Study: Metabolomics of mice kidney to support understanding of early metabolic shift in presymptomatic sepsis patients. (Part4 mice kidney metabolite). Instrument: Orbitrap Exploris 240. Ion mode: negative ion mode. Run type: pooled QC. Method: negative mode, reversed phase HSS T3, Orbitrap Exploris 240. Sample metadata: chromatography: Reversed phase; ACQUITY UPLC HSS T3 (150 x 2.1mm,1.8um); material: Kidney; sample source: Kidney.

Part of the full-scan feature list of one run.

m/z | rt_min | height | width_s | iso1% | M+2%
205.840 | 8.61 | 3.1e5 | 58 | - | -
243.890 | 8.61 | 1.6e5 | 63 | - | -
209.923 | 8.61 | 6.7e4 | 24 | - | -
191.860 | 8.61 | 6.7e4 | 51 | - | -
148.879 | 8.62 | 3.7e5 | 57 | - | -
226.892 | 8.62 | 1.5e5 | 55 | - | -
443.831 | 8.62 | 1.2e5 | 76 | - | -
207.919 | 8.62 | 1.1e5 | 71 | - | -
349.836 | 8.62 | 7.4e4 | 56 | - | -
149.887 | 8.62 | 6.4e4 | 7 | - | -
233.155 | 8.62 | 6.1e4 | 4 | - | -
456.861 | 8.63 | 1.1e5 | 64 | - | -
183.848 | 8.63 | 1.0e5 | 55 | - | -
222.950 | 8.64 | 8.0e4 | 55 | - | -
326.830 | 8.66 | 1.4e5 | 76 | - | -
160.842 | 8.66 | 9.5e4 | 66 | - | -
184.856 | 8.66 | 9.1e4 | 52 | - | -
237.873 | 8.66 | 8.3e4 | 41 | - | -
320.886 | 8.67 | 2.2e5 | 62 | - | -
335.862 | 8.67 | 1.1e5 | 66 | - | -
523.774 | 8.67 | 5.3e4 | 70 | - | -
186.904 | 8.68 | 3.8e5 | 60 | - | -
313.238 | 8.68 | 2.4e5 | 3 | - | -
121.905 | 8.68 | 1.5e5 | 62 | - | -
199.851 | 8.68 | 1.0e5 | 49 | - | -
223.902 | 8.68 | 9.2e4 | 8 | - | -
222.841 | 8.68 | 7.5e4 | 57 | - | -
515.823 | 8.68 | 6.3e4 | 28 | - | -
458.161 | 8.68 | 6.2e4 | 3 | - | -
582.881 | 8.68 | 5.9e4 | 14 | - | -
269.877 | 8.68 | 5.9e4 | 50 | - | -
448.132 | 8.68 | 5.6e4 | 3 | - | -
158.939 | 8.68 | 5.4e4 | 55 | - | -
200.859 | 8.70 | 4.1e5 | 28 | 22 | -
183.856 | 8.70 | 2.1e5 | 41 | - | -
163.897 | 8.70 | 2.0e5 | 65 | - | -
312.836 | 8.70 | 1.7e5 | 38 | - | -
83.931 | 8.70 | 1.4e5 | 30 | - | -
201.867 | 8.70 | 1.2e5 | 57 | - | -
310.931 | 8.70 | 1.2e5 | 74 | - | -
225.799 | 8.70 | 1.1e5 | 28 | - | -
174.926 | 8.70 | 1.1e5 | 7 | - | -
142.929 | 8.70 | 9.9e4 | 17 | - | -
259.872 | 8.70 | 9.4e4 | 53 | - | -
235.827 | 8.70 | 8.4e4 | 32 | - | -
281.902 | 8.70 | 7.4e4 | 51 | - | -
146.931 | 8.70 | 7.1e4 | 47 | - | -
86.947 | 8.70 | 6.7e4 | 35 | - | -
297.864 | 8.70 | 5.9e4 | 18 | - | -
289.934 | 8.71 | 2.3e5 | 57 | - | -
136.902 | 8.71 | 5.3e4 | 60 | - | -
656.715 | 8.72 | 8.8e4 | 55 | - | -
534.805 | 8.72 | 8.4e4 | 51 | - | -
511.793 | 8.72 | 6.5e4 | 58 | - | -
466.816 | 8.72 | 6.1e4 | 12 | - | -
388.874 | 8.73 | 1.0e5 | 63 | - | -
123.878 | 8.73 | 8.9e4 | 61 | - | -
592.836 | 8.73 | 6.8e4 | 59 | - | -
602.792 | 8.73 | 5.3e4 | 10 | - | -
242.944 | 8.74 | 2.1e5 | 75 | - | -
307.856 | 8.74 | 1.9e5 | 76 | - | -
91.912 | 8.74 | 1.3e5 | 62 | - | -
122.894 | 8.74 | 9.4e4 | 57 | - | -
420.841 | 8.75 | 1.5e5 | 67 | - | -
524.849 | 8.75 | 9.5e4 | 51 | - | -
388.155 | 8.76 | 9.3e4 | 3 | - | -
385.163 | 8.76 | 8.4e4 | 70 | - | -
215.934 | 8.76 | 6.9e4 | 37 | - | -
573.218 | 8.77 | 6.8e4 | 6 | - | -
548.284 | 8.78 | 2.4e5 | 5 | - | -
609.251 | 8.78 | 2.3e5 | 5 | 37 | -
620.223 | 8.78 | 1.4e5 | 5 | - | -
560.181 | 8.78 | 1.1e5 | 5 | - | -
677.238 | 8.78 | 1.1e5 | 6 | - | -
544.204 | 8.78 | 7.0e4 | 5 | - | -
755.180 | 8.78 | 5.8e4 | 4 | - | -
118.993 | 8.79 | 2.5e5 | 6 | - | -
737.497 | 8.79 | 2.1e5 | 3 | - | -
403.953 | 8.79 | 1.8e5 | 6 | - | -
134.865 | 8.79 | 1.7e5 | 6 | - | -
572.146 | 8.79 | 1.5e5 | 5 | - | -
715.201 | 8.79 | 1.4e5 | 5 | - | -
501.202 | 8.79 | 1.4e5 | 4 | - | -
265.148 | 8.79 | 1.4e5 | 5 | - | -
945.521 | 8.79 | 1.3e5 | 3 | - | -
629.220 | 8.79 | 1.1e5 | 4 | - | -
948.483 | 8.79 | 1.1e5 | 3 | - | -
313.164 | 8.79 | 9.1e4 | 5 | - | -
633.227 | 8.79 | 7.7e4 | 5 | - | -
185.947 | 8.79 | 6.5e4 | 6 | - | -
593.274 | 8.79 | 5.9e4 | 5 | - | -
538.167 | 8.81 | 4.3e5 | 5 | 45 | -
559.236 | 8.81 | 4.3e5 | 4 | 33 | 35
541.263 | 8.81 | 4.0e5 | 5 | 24 | -
494.228 | 8.81 | 3.6e5 | 4 | 38 | -
913.587 | 8.81 | 3.4e5 | 4 | 57 | -
530.204 | 8.81 | 3.1e5 | 4 | 52 | 38
565.239 | 8.81 | 3.1e5 | 4 | 37 | -
496.284 | 8.81 | 3.0e5 | 4 | - | -
421.226 | 8.81 | 3.0e5 | 4 | 22 | -
456.304 | 8.81 | 2.8e5 | 4 | - | -
132.868 | 8.81 | 2.7e5 | 6 | - | -
91.626 | 8.81 | 2.6e5 | 2 | - | -
906.540 | 8.81 | 2.4e5 | 3 | - | -
469.264 | 8.81 | 2.4e5 | 5 | 28 | 21
822.612 | 8.81 | 2.4e5 | 3 | - | -
598.239 | 8.81 | 2.2e5 | 4 | - | -
709.466 | 8.81 | 2.0e5 | 3 | - | -
203.087 | 8.81 | 2.0e5 | 4 | - | -
131.944 | 8.81 | 2.0e5 | 4 | - | -
110.976 | 8.81 | 1.8e5 | 4 | - | -
523.288 | 8.81 | 1.7e5 | 3 | - | -
93.957 | 8.81 | 1.5e5 | 3 | - | -
188.942 | 8.81 | 1.4e5 | 8 | - | -
390.906 | 8.81 | 1.0e5 | 6 | - | -
136.863 | 8.81 | 1.0e5 | 5 | - | -
509.235 | 8.81 | 9.8e4 | 4 | - | -
727.148 | 8.81 | 9.5e4 | 5 | - | -
495.266 | 8.81 | 9.5e4 | 5 | - | -
300.920 | 8.81 | 9.3e4 | 7 | - | -
555.238 | 8.81 | 9.3e4 | 3 | - | -
557.196 | 8.81 | 8.8e4 | 4 | - | -
102.828 | 8.81 | 8.2e4 | 3 | - | -
203.074 | 8.81 | 8.1e4 | 5 | - | -
455.313 | 8.81 | 8.0e4 | 3 | - | -
903.557 | 8.81 | 7.2e4 | 3 | - | -
569.306 | 8.81 | 7.0e4 | 4 | - | -
146.966 | 8.81 | 6.7e4 | 6 | - | -
248.922 | 8.81 | 5.9e4 | 6 | - | -
187.097 | 8.81 | 5.3e4 | 6 | - | -
537.175 | 8.82 | 4.0e5 | 4 | - | -
657.161 | 8.82 | 3.4e5 | 5 | 35 | 32
553.211 | 8.82 | 3.1e5 | 5 | 29 | -
579.218 | 8.82 | 3.0e5 | 5 | 49 | -
559.176 | 8.82 | 2.6e5 | 5 | - | -
693.210 | 8.82 | 2.2e5 | 6 | 52 | 40
455.188 | 8.82 | 1.9e5 | 4 | - | -
527.275 | 8.82 | 1.6e5 | 5 | - | -
574.144 | 8.82 | 1.5e5 | 4 | - | -
255.929 | 8.82 | 1.3e5 | 7 | - | -
761.197 | 8.82 | 1.2e5 | 5 | - | -
647.205 | 8.82 | 1.2e5 | 5 | - | -
229.937 | 8.82 | 1.0e5 | 6 | - | -
703.166 | 8.82 | 1.0e5 | 5 | - | -
217.952 | 8.82 | 8.6e4 | 7 | - | -
611.154 | 8.82 | 8.4e4 | 5 | - | -
353.200 | 8.82 | 7.8e4 | 4 | - | -
621.224 | 8.82 | 7.7e4 | 4 | - | -
935.513 | 8.82 | 7.0e4 | 4 | - | -
128.950 | 8.82 | 6.8e4 | 5 | - | -
101.981 | 8.82 | 6.3e4 | 9 | - | -
687.194 | 8.82 | 6.3e4 | 4 | - | -
555.195 | 8.82 | 5.6e4 | 4 | - | -
615.268 | 8.83 | 2.9e5 | 6 | 34 | -
624.216 | 8.83 | 2.3e5 | 6 | - | -
394.152 | 8.83 | 1.8e5 | 3 | - | -
725.148 | 8.83 | 1.5e5 | 5 | 137 | -
376.891 | 8.83 | 1.0e5 | 7 | - | -
197.963 | 8.83 | 1.0e5 | 8 | - | -
561.175 | 8.83 | 8.9e4 | 6 | - | -
793.136 | 8.83 | 6.3e4 | 5 | - | -
569.206 | 8.84 | 1.7e5 | 2 | - | -
377.162 | 8.84 | 1.6e5 | 3 | - | -
393.249 | 8.84 | 1.0e5 | 3 | - | -
692.204 | 8.84 | 9.7e4 | 6 | - | -
683.255 | 8.84 | 9.2e4 | 6 | - | -
446.161 | 8.85 | 1.2e5 | 3 | - | -
436.132 | 8.85 | 1.0e5 | 3 | - | -
300.067 | 8.85 | 1.0e5 | 3 | - | -
367.906 | 8.85 | 9.0e4 | 16 | - | -
472.109 | 8.85 | 6.1e4 | 3 | - | -
219.951 | 8.91 | 9.8e4 | 9 | - | -
379.156 | 8.93 | 2.8e5 | 7 | 21 | -
544.997 | 8.93 | 2.0e5 | 3 | 45 | -
511.962 | 8.93 | 1.2e5 | 3 | - | -
600.007 | 8.93 | 1.1e5 | 3 | - | -
530.024 | 8.93 | 9.6e4 | 3 | - | -
116.929 | 8.94 | 3.5e5 | 125 | - | -
457.099 | 8.94 | 9.7e4 | 6 | - | -
513.959 | 8.94 | 9.2e4 | 3 | - | -
518.041 | 8.94 | 5.6e4 | 3 | - | -
411.094 | 8.94 | 5.4e4 | 3 | - | -
396.146 | 8.95 | 6.5e4 | 11 | - | -
515.131 | 8.95 | 6.3e4 | 6 | - | -
661.062 | 8.95 | 6.2e4 | 6 | - | -
447.144 | 8.96 | 1.1e5 | 7 | - | -
525.087 | 8.97 | 7.8e4 | 7 | - | -
223.901 | 8.98 | 9.3e4 | 15 | - | -
175.962 | 9.02 | 5.9e4 | 16 | - | -
421.188 | 9.04 | 5.7e4 | 3 | - | -
408.101 | 9.05 | 1.7e5 | 3 | - | -
400.069 | 9.05 | 5.6e4 | 3 | - | -
398.072 | 9.06 | 1.2e5 | 3 | - | -
418.130 | 9.06 | 1.1e5 | 3 | - | -
482.137 | 9.06 | 8.7e4 | 5 | - | -
472.109 | 9.08 | 4.3e5 | 4 | 19 | 56
393.249 | 9.08 | 4.0e5 | 5 | 26 | -
495.115 | 9.08 | 2.0e5 | 4 | 24 | 36
459.139 | 9.08 | 1.4e5 | 4 | 41 | -
514.148 | 9.08 | 1.3e5 | 4 | - | -
550.125 | 9.08 | 6.7e4 | 3 | - | -
153.900 | 9.08 | 5.4e4 | 85 | - | -
444.166 | 9.08 | 5.3e4 | 3 | - | -
443.332 | 9.13 | 3.3e5 | 4 | 34 | -
542.249 | 9.13 | 1.5e5 | 4 | - | -
532.220 | 9.13 | 1.2e5 | 3 | - | -
522.192 | 9.13 | 6.9e4 | 3 | - | -
489.214 | 9.16 | 1.8e5 | 4 | 26 | -
557.201 | 9.16 | 1.0e5 | 4 | - | -
506.204 | 9.16 | 7.4e4 | 3 | - | -
223.902 | 9.17 | 1.1e5 | 25 | - | -
171.886 | 9.17 | 5.4e4 | 20 | - | -
175.962 | 9.19 | 5.9e4 | 10 | - | -
462.877 | 9.20 | 5.9e4 | 14 | - | -
686.752 | 9.20 | 5.4e4 | 53 | - | -
219.951 | 9.23 | 1.2e5 | 43 | - | -
510.133 | 9.25 | 8.2e4 | 4 | - | -
480.103 | 9.25 | 8.1e4 | 4 | - | -
434.049 | 9.25 | 6.0e4 | 3 | - | -
408.101 | 9.26 | 3.2e5 | 4 | 26 | 29
421.078 | 9.26 | 1.5e5 | 4 | 29 | 36
709.990 | 9.26 | 1.1e5 | 3 | - | -
373.203 | 9.26 | 8.9e4 | 4 | - | -
418.130 | 9.26 | 8.7e4 | 5 | - | -
430.130 | 9.26 | 8.1e4 | 3 | - | -
520.161 | 9.26 | 7.5e4 | 4 | - | -
431.107 | 9.26 | 6.3e4 | 3 | - | -
250.145 | 9.30 | 8.2e4 | 5 | - | -
304.909 | 9.30 | 6.7e4 | 12 | - | -
371.291 | 9.31 | 6.4e4 | 3 | - | -
485.279 | 9.33 | 3.8e5 | 4 | 28 | -
304.915 | 9.36 | 5.5e4 | 3 | - | -
361.166 | 9.38 | 6.7e4 | 4 | - | -
529.305 | 9.41 | 2.3e5 | 4 | 34 | -
461.159 | 9.41 | 1.2e5 | 8 | 26 | -
410.162 | 9.41 | 8.6e4 | 8 | - | -
393.172 | 9.42 | 3.3e5 | 7 | 20 | -
539.102 | 9.42 | 9.8e4 | 7 | - | -
471.115 | 9.42 | 8.5e4 | 5 | - | -
529.146 | 9.42 | 6.9e4 | 5 | - | -
482.166 | 9.42 | 6.0e4 | 11 | - | -
218.817 | 9.43 | 5.4e4 | 44 | - | -
573.332 | 9.46 | 2.0e5 | 4 | 38 | -
235.858 | 9.52 | 5.6e4 | 231 | - | -
617.358 | 9.53 | 1.0e5 | 5 | - | -
661.384 | 9.56 | 6.9e4 | 3 | - | -
223.902 | 9.58 | 1.0e5 | 17 | - | -
115.921 | 9.60 | 4.3e5 | 127 | - | -
298.857 | 9.60 | 6.8e4 | 15 | - | -
313.837 | 9.60 | 5.7e4 | 6 | - | -
322.879 | 9.65 | 8.7e4 | 25 | - | -
223.902 | 9.74 | 1.2e5 | 7 | - | -
304.914 | 9.74 | 6.0e4 | 19 | - | -
115.921 | 9.78 | 4.1e5 | 34 | - | -
358.841 | 9.78 | 6.3e4 | 20 | - | -
102.934 | 9.83 | 7.9e4 | 149 | - | -
175.962 | 9.85 | 5.8e4 | 46 | - | -
337.206 | 9.91 | 4.2e5 | 3 | 15 | -
612.331 | 9.97 | 1.9e5 | 4 | 23 | -
485.130 | 9.98 | 5.4e4 | 6 | - | -
606.039 | 9.99 | 2.5e5 | 4 | 49 | 26
596.010 | 9.99 | 1.4e5 | 4 | 46 | 62
407.187 | 10.00 | 1.3e5 | 6 | - | -
588.331 | 10.02 | 1.4e5 | 4 | - | -
564.331 | 10.03 | 2.4e5 | 4 | 37 | -
341.076 | 10.04 | 3.3e5 | 4 | 28 | -
223.902 | 10.04 | 1.1e5 | 34 | - | -
299.096 | 10.05 | 1.5e5 | 4 | - | -
318.070 | 10.05 | 1.4e5 | 3 | - | -
500.279 | 10.05 | 8.9e4 | 3 | - | -
390.098 | 10.05 | 6.9e4 | 3 | - | -
380.069 | 10.05 | 6.0e4 | 3 | - | -
462.878 | 10.07 | 7.7e4 | 16 | - | -
297.827 | 10.16 | 5.8e4 | 32 | - | -
381.231 | 10.22 | 2.8e5 | 5 | 17 | -
165.933 | 10.25 | 5.6e4 | 133 | - | -
115.921 | 10.26 | 3.6e5 | 12 | - | -
219.951 | 10.40 | 1.2e5 | 66 | - | -
425.258 | 10.42 | 1.6e5 | 4 | - | -
462.878 | 10.42 | 5.7e4 | 11 | - | -
223.901 | 10.47 | 1.1e5 | 16 | - | -
469.284 | 10.56 | 9.0e4 | 5 | - | -
175.962 | 10.62 | 5.9e4 | 7 | - | -
304.909 | 10.70 | 7.0e4 | 59 | - | -
226.900 | 10.74 | 8.9e4 | 231 | - | -
321.211 | 10.76 | 7.2e4 | 5 | - | -
223.901 | 10.77 | 8.8e4 | 9 | - | -
186.853 | 10.78 | 5.7e4 | 193 | - | -
197.902 | 10.78 | 5.7e4 | 116 | - | -
223.901 | 10.83 | 9.0e4 | 4 | - | -
197.808 | 10.88 | 5.8e4 | 80 | - | -
175.962 | 10.98 | 6.3e4 | 20 | - | -
219.951 | 11.03 | 1.2e5 | 10 | - | -
115.921 | 11.11 | 4.0e5 | 68 | - | -
462.878 | 11.13 | 6.3e4 | 26 | - | -
223.901 | 11.14 | 1.1e5 | 31 | - | -
476.831 | 11.23 | 5.9e4 | 160 | - | -
411.881 | 11.24 | 5.5e4 | 20 | - | -
198.864 | 11.27 | 7.1e4 | 5 | - | -
285.853 | 11.35 | 5.6e4 | 66 | - | -
145.941 | 11.37 | 6.7e4 | 141 | - | -
123.902 | 11.39 | 2.2e5 | 293 | - | -
223.901 | 11.48 | 1.2e5 | 16 | - | -
660.824 | 11.52 | 5.7e4 | 85 | - | -
462.877 | 11.57 | 5.9e4 | 13 | - | -
219.951 | 11.59 | 1.2e5 | 32 | - | -
304.909 | 11.73 | 5.7e4 | 28 | - | -
680.058 | 11.75 | 6.5e4 | 5 | - | -
670.029 | 11.75 | 5.9e4 | 4 | - | -
223.901 | 11.76 | 1.2e5 | 10 | - | -
313.836 | 11.77 | 7.1e4 | 5 | - | -
462.878 | 11.77 | 5.8e4 | 15 | - | -
219.951 | 11.80 | 1.4e5 | 45 | - | -
556.764 | 11.89 | 5.6e4 | 73 | - | -
223.901 | 11.96 | 9.1e4 | 12 | - | -
175.962 | 12.01 | 7.1e4 | 12 | - | -
356.129 | 12.06 | 9.7e4 | 6 | - | -
411.880 | 12.09 | 5.6e4 | 22 | - | -
304.909 | 12.13 | 5.9e4 | 12 | - | -
102.949 | 12.16 | 3.1e5 | 87 | - | -
133.907 | 12.17 | 1.6e5 | 242 | - | -
223.902 | 12.31 | 1.1e5 | 24 | - | -
462.878 | 12.36 | 6.7e4 | 32 | - | -
129.976 | 12.38 | 9.9e4 | 248 | - | -
219.951 | 12.40 | 1.3e5 | 35 | - | -
223.902 | 12.45 | 9.2e4 | 7 | - | -
304.909 | 12.57 | 5.3e4 | 12 | - | -
115.921 | 12.61 | 4.2e5 | 130 | - | -
223.901 | 12.76 | 1.1e5 | 20 | - | -
175.962 | 12.78 | 7.0e4 | 43 | - | -
223.902 | 12.85 | 1.1e5 | 24 | - | -
462.878 | 12.88 | 5.7e4 | 8 | - | -
561.865 | 12.90 | 5.7e4 | 32 | - | -
462.877 | 12.97 | 5.5e4 | 7 | - | -
464.164 | 13.01 | 1.5e5 | 6 | 28 | 35
474.193 | 13.01 | 7.3e4 | 9 | - | -
454.135 | 13.02 | 2.2e5 | 6 | 24 | 69
133.907 | 13.03 | 1.8e5 | 32 | - | -
477.141 | 13.03 | 6.1e4 | 8 | - | -
219.951 | 13.05 | 1.1e5 | 18 | - | -
114.949 | 13.10 | 6.0e4 | 66 | - | -
201.859 | 13.11 | 1.3e5 | 5 | - | -
223.902 | 13.20 | 1.2e5 | 27 | - | -
219.951 | 13.30 | 1.2e5 | 22 | - | -
175.962 | 13.33 | 6.3e4 | 9 | - | -
462.877 | 13.37 | 5.5e4 | 21 | - | -
322.889 | 13.47 | 6.1e4 | 6 | - | -
223.902 | 13.58 | 1.3e5 | 36 | - | -
198.864 | 13.60 | 7.4e4 | 3 | - | -
462.877 | 13.65 | 5.8e4 | 17 | - | -
688.753 | 13.73 | 5.3e4 | 8 | - | -
198.864 | 13.78 | 6.4e4 | 7 | - | -
197.890 | 13.97 | 6.9e4 | 76 | - | -
313.837 | 14.11 | 7.7e4 | 11 | - | -
100.926 | 14.11 | 5.8e4 | 40 | - | -
223.901 | 14.14 | 8.3e4 | 4 | - | -
462.877 | 14.26 | 5.5e4 | 29 | - | -
175.962 | 14.28 | 6.2e4 | 8 | - | -
304.909 | 14.28 | 5.7e4 | 8 | - | -
115.921 | 14.32 | 4.0e5 | 9 | - | -
480.180 | 14.39 | 6.0e4 | 17 | - | -
551.103 | 14.41 | 5.3e4 | 8 | - | -
454.135 | 14.42 | 1.1e5 | 13 | - | -
712.458 | 14.42 | 5.9e4 | 9 | - | -
446.103 | 14.42 | 5.4e4 | 15 | - | -
474.192 | 14.43 | 3.4e5 | 11 | - | -
402.164 | 14.43 | 2.6e5 | 13 | 29 | 35
460.213 | 14.43 | 1.7e5 | 12 | - | -
355.158 | 14.43 | 8.4e4 | 15 | - | -
464.164 | 14.44 | 1.5e5 | 15 | 34 | 41
498.139 | 14.44 | 1.2e5 | 7 | - | -
428.187 | 14.44 | 1.0e5 | 9 | - | -
450.184 | 14.46 | 1.1e5 | 12 | - | -
487.170 | 14.46 | 5.8e4 | 11 | - | -
414.196 | 14.47 | 7.9e4 | 13 | - | -
456.132 | 14.47 | 7.7e4 | 13 | - | -
633.166 | 14.47 | 6.8e4 | 12 | - | -
410.198 | 14.48 | 7.8e4 | 15 | - | -
475.196 | 14.48 | 7.4e4 | 14 | - | -
470.198 | 14.48 | 7.0e4 | 10 | - | -
444.106 | 14.48 | 6.4e4 | 14 | - | -
461.217 | 14.48 | 5.5e4 | 13 | - | -
462.877 | 14.73 | 5.5e4 | 4 | - | -
223.902 | 14.77 | 1.1e5 | 46 | - | -
